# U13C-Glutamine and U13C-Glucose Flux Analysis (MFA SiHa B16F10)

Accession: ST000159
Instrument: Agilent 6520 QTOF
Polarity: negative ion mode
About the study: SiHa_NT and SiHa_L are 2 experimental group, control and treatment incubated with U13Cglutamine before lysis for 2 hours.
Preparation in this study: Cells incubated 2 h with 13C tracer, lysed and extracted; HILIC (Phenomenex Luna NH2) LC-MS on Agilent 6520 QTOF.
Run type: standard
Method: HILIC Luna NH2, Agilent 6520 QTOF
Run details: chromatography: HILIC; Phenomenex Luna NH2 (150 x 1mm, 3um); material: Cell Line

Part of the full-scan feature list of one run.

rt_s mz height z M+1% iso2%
718 211.078 7.6e2 - - -
720 233.046 1.5e3 - - -
721 291.099 7.4e2 - - -
722 171.139 1.0e3 - - -
723 345.090 1.6e3 - - -
723 250.075 8.3e2 - - -
723 261.127 8.2e2 - - -
724 432.258 7.4e2 - - -
725 465.167 1.1e3 - - -
725 233.924 8.8e2 - - -
725 404.234 8.3e2 - - -
725 475.298 7.4e2 - - -
726 289.064 1.5e3 - - -
727 361.191 9.6e2 - - -
727 327.019 8.9e2 - - -
728 255.024 9.7e2 - - -
729 392.286 7.6e2 - - -
730 361.185 8.0e2 - - -
730 186.973 7.8e2 - - -
731 352.858 7.4e2 - - -
733 635.209 9.8e2 - - -
733 202.051 7.9e2 - - -
734 217.004 7.7e2 - - -
736 176.929 1.5e3 - - -
737 289.067 1.2e3 - - -
737 255.020 8.3e2 - - -
739 416.267 7.6e2 - - -
739 489.289 7.5e2 - - -
740 997.009 8.5e2 - - -
743 233.046 1.7e3 - - -
743 134.972 1.6e3 - - -
743 442.135 8.9e2 - - -
744 255.232 1.6e3 - - -
744 294.900 1.0e3 - - -
744 142.019 8.7e2 - - -
744 263.005 8.1e2 - - -
745 443.131 1.2e3 - - -
745 276.940 9.4e2 - - -
745 177.983 8.7e2 - - -
746 289.062 1.1e3 - - -
747 275.102 1.1e3 - - -
747 432.263 9.8e2 - - -
747 204.970 7.6e2 - - -
748 98.952 1.7e3 - - -
748 286.909 1.5e3 - - -
748 318.147 9.8e2 - - -
748 336.905 9.4e2 - - -
748 285.045 9.2e2 - - -
749 361.190 8.1e2 - - -
750 294.904 1.3e3 - - -
750 448.257 7.9e2 - - -
750 339.032 7.5e2 - - -
751 406.159 1.1e3 - - -
752 334.146 7.6e2 - - -
753 171.139 9.7e2 - - -
753 246.979 9.7e2 - - -
754 255.021 8.5e2 - - -
755 198.964 1.8e3 - - -
755 257.045 1.2e3 - - -
755 292.890 8.5e2 - - -
756 275.106 1.4e3 - - -
756 416.268 9.1e2 - - -
756 181.005 8.8e2 - - -
757 288.069 7.5e2 - - -
758 228.929 1.0e3 - - -
758 254.906 1.0e3 - - -
760 599.236 7.9e2 - - -
761 235.181 1.3e3 - - -
761 202.054 7.9e2 - - -
762 274.057 1.4e3 - - -
764 134.973 1.7e3 - - -
764 94.981 1.1e3 - - -
764 294.899 1.1e3 - - -
764 142.021 9.8e2 - - -
764 361.186 9.2e2 - - -
764 334.143 8.0e2 - - -
764 475.298 7.5e2 - - -
765 249.034 1.8e3 - - -
765 447.271 1.0e3 - - -
766 201.024 1.6e3 - - -
766 449.287 7.7e2 - - -
767 233.049 1.5e3 - - -
767 146.028 1.1e3 - - -
768 276.942 8.8e2 - - -
768 227.203 8.6e2 - - -
769 228.932 1.2e3 - - -
769 234.926 7.9e2 - - -
771 442.139 8.1e2 - - -
774 289.062 1.2e3 - - -
774 263.005 8.3e2 - - -
775 138.942 1.4e3 - - -
775 235.181 1.2e3 - - -
775 288.906 8.8e2 - - -
776 318.148 1.0e3 - - -
776 304.167 7.6e2 - - -
777 406.158 1.0e3 - - -
777 294.903 7.9e2 - - -
778 274.054 1.5e3 - - -
778 447.271 1.1e3 - - -
778 228.929 9.9e2 - - -
778 227.200 8.3e2 - - -
779 211.078 7.3e2 - - -
780 261.126 8.4e2 - - -
781 292.891 1.0e3 - - -
781 196.995 7.7e2 - - -
781 416.270 7.5e2 - - -
783 253.022 1.6e3 - - -
783 146.028 1.0e3 - - -
783 202.051 1.0e3 - - -
783 232.063 8.1e2 - - -
784 120.038 8.9e2 - - -
784 254.905 7.6e2 - - -
785 416.267 1.5e3 - - -
785 336.903 7.7e2 - - -
785 448.271 7.5e2 - - -
785 461.287 7.4e2 - - -
786 318.147 1.0e3 - - -
786 257.044 8.9e2 - - -
787 331.100 8.3e2 - - -
788 263.009 8.3e2 - - -
789 406.161 9.3e2 - - -
789 164.975 7.9e2 - - -
790 233.045 1.4e3 - - -
790 361.193 7.6e2 - - -
791 174.059 1.8e3 - - -
791 285.047 9.4e2 - - -
791 465.159 7.8e2 - - -
793 443.134 9.6e2 - - -
793 196.993 8.4e2 - - -
794 193.055 1.3e3 - - -
794 176.929 1.2e3 - - -
794 361.186 9.4e2 - - -
794 211.076 7.7e2 - - -
794 389.117 7.5e2 - - -
795 192.070 1.4e3 - - -
795 150.936 7.6e2 - - -
795 339.033 7.3e2 - - -
796 336.907 7.3e2 - - -
798 331.106 1.1e3 - - -
798 291.102 9.6e2 - - -
801 177.037 1.5e3 - - -
801 310.900 1.0e3 - - -
802 195.047 9.7e2 - - -
802 475.296 9.4e2 - - -
802 152.934 8.5e2 - - -
802 290.065 7.5e2 - - -
803 331.267 1.4e3 - - -
803 443.129 7.5e2 - - -
804 345.089 1.6e3 - - -
805 202.050 8.1e2 - - -
805 347.091 7.2e2 - - -
807 275.107 1.3e3 - - -
807 236.992 7.7e2 - - -
808 441.135 1.4e3 - - -
808 258.921 9.9e2 - - -
808 416.266 8.6e2 - - -
808 291.099 8.0e2 - - -
809 361.190 8.5e2 - - -
809 94.982 7.7e2 - - -
810 186.974 7.6e2 - - -
810 388.133 7.4e2 - - -
811 271.099 1.7e3 - - -
811 176.927 8.2e2 - - -
811 487.278 8.1e2 - - -
812 233.047 1.7e3 - - -
812 331.103 1.1e3 - - -
812 416.271 1.1e3 - - -
813 288.068 8.9e2 - - -
814 310.903 1.2e3 - - -
814 208.071 1.2e3 - - -
814 289.070 8.7e2 - - -
814 235.111 7.5e2 - - -
816 250.074 8.5e2 - - -
817 391.279 1.3e3 - - -
817 285.045 1.0e3 - - -
818 271.097 1.5e3 - - -
818 232.066 8.3e2 - - -
819 196.995 1.1e3 - - -
819 210.930 1.1e3 - - -
819 289.061 1.0e3 - - -
819 361.190 8.3e2 - - -
819 470.256 7.6e2 - - -
820 134.971 1.5e3 - - -
820 193.053 1.2e3 - - -
821 339.032 7.7e2 - - -
822 448.268 7.7e2 - - -
822 377.183 7.2e2 - - -
822 494.299 7.2e2 - - -
823 285.098 1.4e3 - - -
824 177.039 1.4e3 - - -
824 345.089 1.3e3 - - -
824 193.057 1.0e3 - - -
824 391.285 1.0e3 - - -
824 339.035 8.6e2 - - -
824 347.097 7.6e2 - - -
825 473.286 1.1e3 - - -
825 186.973 8.6e2 - - -
826 167.022 1.6e3 - - -
826 289.068 9.9e2 - - -
827 232.062 8.3e2 - - -
827 388.139 8.0e2 - - -
828 345.093 1.4e3 - - -
828 406.156 9.3e2 - - -
829 258.924 1.2e3 - - -
829 150.936 8.0e2 - - -
829 159.012 7.7e2 - - -
830 193.055 1.1e3 - - -
830 294.892 7.7e2 - - -
831 157.123 1.4e3 - - -
831 274.053 1.3e3 - - -
831 235.114 7.8e2 - - -
831 261.129 7.7e2 - - -
831 459.298 7.3e2 - - -
831 474.287 7.3e2 - - -
831 277.121 7.3e2 - - -
832 432.263 1.1e3 - - -
832 361.186 8.7e2 - - -
833 318.152 9.8e2 - - -
833 418.248 7.3e2 - - -
834 336.898 1.2e3 - - -
834 489.291 9.0e2 - - -
835 289.064 1.1e3 - - -
836 138.939 1.0e3 - - -
839 327.019 1.1e3 - - -
839 314.027 9.6e2 - - -
839 173.076 7.7e2 - - -
840 391.276 9.0e2 - - -
840 137.936 7.6e2 - - -
841 274.052 1.0e3 - - -
841 291.102 7.2e2 - - -
842 345.094 1.2e3 - - -
842 448.263 9.7e2 - - -
843 214.914 1.1e3 - - -
843 274.882 8.6e2 - - -
844 461.289 1.1e3 - - -
844 293.890 8.1e2 - - -
845 361.190 1.0e3 - - -
846 673.371 7.3e2 - - -
847 235.181 9.8e2 - - -
847 345.086 9.5e2 - - -
847 318.146 9.2e2 - - -
847 196.992 8.6e2 - - -
847 691.970 7.5e2 - - -
848 271.099 1.4e3 - - -
848 275.107 1.3e3 - - -
848 435.277 8.0e2 - - -
850 459.303 1.0e3 - - -
850 318.150 9.0e2 - - -
850 214.918 8.2e2 - - -
851 177.036 1.0e3 - - -
851 289.061 9.9e2 - - -
851 406.244 8.4e2 - - -
852 461.294 1.1e3 - - -
854 705.999 1.4e3 - - -
854 261.127 8.7e2 - - -
854 463.276 8.0e2 - - -
854 232.063 7.3e2 - - -
855 325.019 1.8e3 - - -
855 150.934 1.4e3 - - -
855 253.022 1.3e3 - - -
855 157.121 1.2e3 - - -
857 146.034 9.2e2 - - -
857 289.066 9.1e2 - - -
857 274.054 7.4e2 - - -
861 390.253 1.0e3 - - -
861 406.244 7.9e2 - - -
862 208.071 8.4e2 - - -
863 489.289 9.7e2 - - -
863 266.151 8.6e2 - - -
864 578.008 9.6e2 - - -
865 287.911 1.1e3 - - -
865 285.100 9.4e2 - - -
865 685.082 8.0e2 - - -
866 475.302 1.2e3 - - -
866 390.248 9.4e2 - - -
868 274.055 8.0e2 - - -
869 194.904 1.2e3 - - -
869 459.308 1.1e3 - - -
869 304.061 8.8e2 - - -
871 404.232 1.1e3 - - -
871 146.029 8.5e2 - - -
871 406.244 7.4e2 - - -
872 208.069 1.0e3 - - -
872 457.296 7.9e2 - - -
875 314.027 1.4e3 - - -
875 141.017 1.4e3 - - -
875 293.892 1.1e3 - - -
875 201.027 7.8e2 - - -
876 318.145 1.1e3 - - -
876 459.298 1.1e3 - - -
877 405.162 1.3e3 - - -
877 275.104 1.1e3 - - -
877 261.124 9.4e2 - - -
878 247.045 1.5e3 - - -
878 271.102 9.7e2 - - -
878 607.380 9.4e2 - - -
879 293.889 1.5e3 - - -
879 266.149 7.9e2 - - -
880 457.289 7.9e2 - - -
880 312.902 7.4e2 - - -
882 294.888 1.1e3 - - -
882 177.038 9.4e2 - - -
882 193.056 8.8e2 - - -
882 176.978 8.3e2 - - -
883 193.053 1.0e3 - - -
883 1176.233 9.6e2 - - -
883 304.169 8.8e2 - - -
883 347.209 7.2e2 - - -
884 211.078 9.8e2 - - -
884 997.011 7.7e2 - - -
885 253.020 9.4e2 - - -
886 171.138 8.9e2 - - -
887 235.112 7.7e2 - - -
889 325.022 1.1e3 - - -
889 264.006 7.2e2 - - -
890 293.893 1.7e3 - - -
890 418.249 8.1e2 - - -
891 138.937 7.3e2 - - -
892 1176.231 1.5e3 - - -
892 274.878 1.3e3 - - -
892 134.967 8.7e2 - - -
892 493.312 8.1e2 - - -
892 171.140 7.8e2 - - -
892 289.058 7.5e2 - - -
893 448.270 9.4e2 - - -
894 459.304 1.3e3 - - -
894 352.858 1.1e3 - - -
895 194.936 1.6e3 - - -
895 294.890 1.5e3 - - -
896 673.373 7.5e2 - - -
897 177.036 1.2e3 - - -
898 247.043 1.3e3 - - -
898 152.930 1.1e3 - - -
898 264.009 9.5e2 - - -
899 405.156 1.3e3 - - -
899 475.302 1.3e3 - - -
899 171.138 7.9e2 - - -
899 277.116 7.2e2 - - -
900 435.280 9.8e2 - - -
900 418.244 8.8e2 - - -
901 489.290 9.6e2 - - -
901 152.930 9.5e2 - - -
901 337.898 8.4e2 - - -
902 285.085 8.6e2 - - -
904 366.886 1.4e3 - - -
904 1030.013 1.0e3 - - -
904 261.125 9.9e2 - - -
905 1176.238 1.4e3 - - -
905 475.838 8.4e2 - - -
906 493.317 9.0e2 - - -
906 347.211 8.2e2 - - -
908 201.028 8.9e2 - - -
909 287.912 1.3e3 - - -
913 266.152 9.3e2 - - -
913 227.205 7.3e2 - - -
914 434.290 1.3e3 - - -
914 581.366 1.2e3 - - -
914 318.147 1.1e3 - - -
916 201.025 9.1e2 - - -
916 457.294 8.7e2 - - -
917 233.041 1.1e3 - - -
917 390.245 9.3e2 - - -
918 461.289 1.4e3 - - -
918 1033.984 8.2e2 - - -
918 605.996 8.2e2 - - -
918 186.974 8.2e2 - - -
918 377.192 7.7e2 - - -
918 159.013 7.6e2 - - -
918 807.992 7.6e2 - - -
919 390.254 1.2e3 - - -
919 176.979 1.1e3 - - -
919 257.924 9.2e2 - - -
919 235.180 8.0e2 - - -
919 406.242 7.3e2 - - -
919 217.104 7.2e2 - - -
920 447.274 1.8e3 - - -
920 208.068 1.0e3 - - -
920 311.902 8.6e2 - - -
920 371.870 7.6e2 - - -
921 361.190 1.0e3 - - -
921 177.033 1.0e3 - - -
921 412.828 1.0e3 - - -
921 474.291 7.4e2 - - -
922 397.861 1.3e3 - - -
922 143.107 1.2e3 - - -
922 193.054 1.0e3 - - -
922 304.171 8.5e2 - - -
922 1041.051 8.2e2 - - -
922 261.125 8.0e2 - - -
923 150.934 1.6e3 - - -
924 285.091 1.2e3 - - -
924 318.150 1.2e3 - - -
924 271.098 1.1e3 - - -
924 209.934 9.1e2 - - -
924 211.079 8.7e2 - - -
925 247.045 1.1e3 - - -
925 289.058 7.4e2 - - -
926 691.974 1.5e3 - - -
926 233.046 1.2e3 - - -
926 171.137 9.1e2 - - -
